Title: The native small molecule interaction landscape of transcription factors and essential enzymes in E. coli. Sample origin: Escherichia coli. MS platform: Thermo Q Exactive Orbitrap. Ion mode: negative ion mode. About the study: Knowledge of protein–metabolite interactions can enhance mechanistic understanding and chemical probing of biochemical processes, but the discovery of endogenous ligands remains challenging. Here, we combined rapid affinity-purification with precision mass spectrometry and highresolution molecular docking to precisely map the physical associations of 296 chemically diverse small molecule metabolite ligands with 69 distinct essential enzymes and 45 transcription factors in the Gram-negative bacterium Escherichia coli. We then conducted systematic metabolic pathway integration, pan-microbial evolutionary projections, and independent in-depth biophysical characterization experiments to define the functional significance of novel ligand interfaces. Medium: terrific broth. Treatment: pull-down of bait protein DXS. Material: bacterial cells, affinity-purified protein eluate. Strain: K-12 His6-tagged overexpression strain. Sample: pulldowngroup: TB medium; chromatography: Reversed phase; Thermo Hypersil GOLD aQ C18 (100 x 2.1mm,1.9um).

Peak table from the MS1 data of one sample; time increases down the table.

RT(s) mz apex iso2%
146 148.039 9.8e3 -
146 144.029 9.1e3 -
147 125.899 2.1e4 -
147 484.849 1.2e4 -
149 149.096 1.0e4 -
150 134.045 1.4e4 -
150 281.139 1.3e4 -
150 191.070 1.0e4 -
151 128.070 2.3e4 -
151 119.049 1.3e4 -
151 123.027 1.1e4 -
151 116.024 1.1e4 -
154 330.308 1.7e4 -
154 193.923 1.6e4 -
155 200.894 2.0e4 -
155 321.870 1.5e4 -
155 558.780 1.3e4 -
155 205.086 1.2e4 -
156 149.933 1.5e4 -
156 255.087 1.1e4 -
158 192.925 1.9e4 -
158 282.875 1.6e4 -
158 574.819 1.2e4 -
159 142.899 1.3e4 -
160 452.817 1.5e4 -
160 191.070 1.3e4 -
160 270.252 1.2e4 -
160 186.121 1.1e4 -
162 270.812 6.9e4 -
162 125.899 2.5e4 -
162 158.992 1.2e4 -
163 114.055 3.4e4 -
163 107.016 1.4e4 -
163 297.134 1.4e4 -
163 239.165 1.1e4 -
163 148.039 1.0e4 -
164 270.215 1.6e4 -
164 281.139 1.1e4 -
165 277.144 1.1e4 -
167 196.024 1.4e4 -
169 178.071 5.0e4 -
171 125.899 2.5e4 -
171 355.340 1.5e4 -
171 242.212 1.1e4 -
171 123.027 1.1e4 -
172 133.065 1.5e4 -
173 152.985 1.2e4 -
173 119.049 1.1e4 -
174 164.034 1.2e4 -
176 118.050 3.0e4 -
176 162.076 2.9e4 -
176 386.845 1.9e4 -
176 137.096 1.4e4 -
177 1281.974 1.4e4 -
177 286.002 1.4e4 -
177 144.991 1.3e4 -
177 134.023 1.1e4 -
178 189.127 1.5e4 -
178 144.054 1.4e4 -
179 161.063 1.1e4 -
181 149.079 1.3e4 -
181 169.069 1.3e4 -
181 244.985 1.1e4 -
181 129.029 1.0e4 -
182 144.073 2.0e4 -
182 132.065 1.7e4 -
182 141.029 1.4e4 -
182 350.839 1.2e4 -
183 123.007 4.1e4 -
183 309.170 1.3e4 -
183 179.107 1.2e4 -
185 214.188 1.1e4 -
186 231.175 1.3e4 -
187 125.899 4.2e4 -
187 207.102 1.5e4 -
188 127.014 2.0e4 -
188 281.160 1.5e4 -
188 168.102 1.3e4 -
190 113.034 3.3e4 -
190 251.128 1.2e4 -
190 193.035 1.1e4 -
191 300.018 1.7e4 -
191 226.108 1.6e4 -
192 269.078 2.3e4 -
192 186.040 1.9e4 -
192 196.061 1.9e4 -
192 240.124 1.8e4 -
192 247.082 1.7e4 -
192 245.066 1.5e4 -
192 226.071 1.3e4 -
194 258.134 1.5e4 -
194 231.123 1.5e4 -
195 298.247 1.3e4 -
196 187.115 1.7e4 -
196 193.050 1.2e4 -
196 239.201 1.2e4 -
196 263.113 1.1e4 -
197 176.935 1.7e4 -
197 261.098 1.6e4 -
197 204.087 1.5e4 -
197 508.848 1.4e4 -
197 227.986 1.4e4 -
197 152.985 1.1e4 -
199 125.899 6.0e4 -
199 150.956 1.8e4 -
199 242.103 1.8e4 -
199 158.992 1.6e4 -
199 209.118 1.6e4 -
199 314.033 1.5e4 -
199 237.087 1.5e4 -
199 233.924 1.3e4 -
199 221.066 1.2e4 -
200 1381.969 1.5e4 -
200 149.079 1.2e4 -
201 261.134 3.2e4 -
201 209.154 1.6e4 -
201 247.118 1.3e4 -
203 214.942 1.2e4 -
204 285.271 1.7e4 -
204 205.086 1.2e4 -
205 355.340 1.5e4 -
206 215.164 2.1e4 -
206 186.084 1.5e4 -
206 199.006 1.5e4 -
206 133.065 1.5e4 -
208 199.043 2.3e4 -
208 148.039 1.2e4 -
209 230.103 5.6e4 -
209 152.070 2.3e4 -
209 235.118 2.1e4 -
209 226.071 1.7e4 -
209 222.040 1.7e4 -
209 116.042 1.5e4 -
210 125.899 8.6e4 -
210 188.092 3.0e4 -
210 211.060 1.3e4 -
210 216.095 1.3e4 -
210 179.019 1.2e4 -
212 152.107 2.8e4 -
212 110.035 1.3e4 -
212 251.128 1.2e4 -
213 261.098 1.4e4 -
213 164.034 1.2e4 -
214 177.055 1.9e4 -
214 224.915 1.7e4 -
214 269.176 1.6e4 -
214 118.903 1.4e4 -
215 297.134 1.7e4 -
215 285.098 1.3e4 -
217 341.288 1.7e4 -
217 231.123 1.7e4 -
217 250.144 1.5e4 -
217 137.096 1.4e4 -
217 313.165 1.2e4 -
218 256.082 3.0e4 -
218 305.124 2.1e4 -
218 141.029 1.3e4 -
219 293.175 1.6e4 -
219 132.065 1.4e4 -
220 291.145 5.9e4 -
220 303.144 2.1e4 -
220 167.107 1.6e4 -
222 194.081 1.4e4 -
223 319.139 2.0e4 -
224 293.124 3.2e4 -
224 242.103 2.0e4 -
224 127.002 1.7e4 -
224 166.086 1.3e4 -
226 167.034 5.5e4 -
226 162.981 1.9e4 -
226 317.124 1.7e4 -
226 245.139 1.7e4 -
227 226.994 4.1e4 -
227 134.972 1.8e4 -
227 321.155 1.7e4 -
227 158.992 1.6e4 -
228 163.039 4.3e4 -
228 239.067 3.5e4 -
228 307.139 2.0e4 -
228 207.102 1.7e4 -
228 293.160 1.4e4 -
228 116.906 1.3e4 -
229 275.150 2.2e4 -
229 181.013 1.5e4 -
229 261.098 1.4e4 -
229 329.160 1.4e4 -
232 334.150 4.7e4 -
232 299.113 1.9e4 -
232 186.040 1.8e4 -
232 144.054 1.3e4 -
233 335.171 1.4e5 -
233 210.040 2.0e4 -
233 269.078 1.9e4 -
233 195.029 1.6e4 -
235 151.042 2.0e4 -
235 171.011 1.9e4 -
235 286.002 1.8e4 -
236 139.002 3.0e4 -
238 137.034 2.8e4 -
238 331.139 1.9e4 -
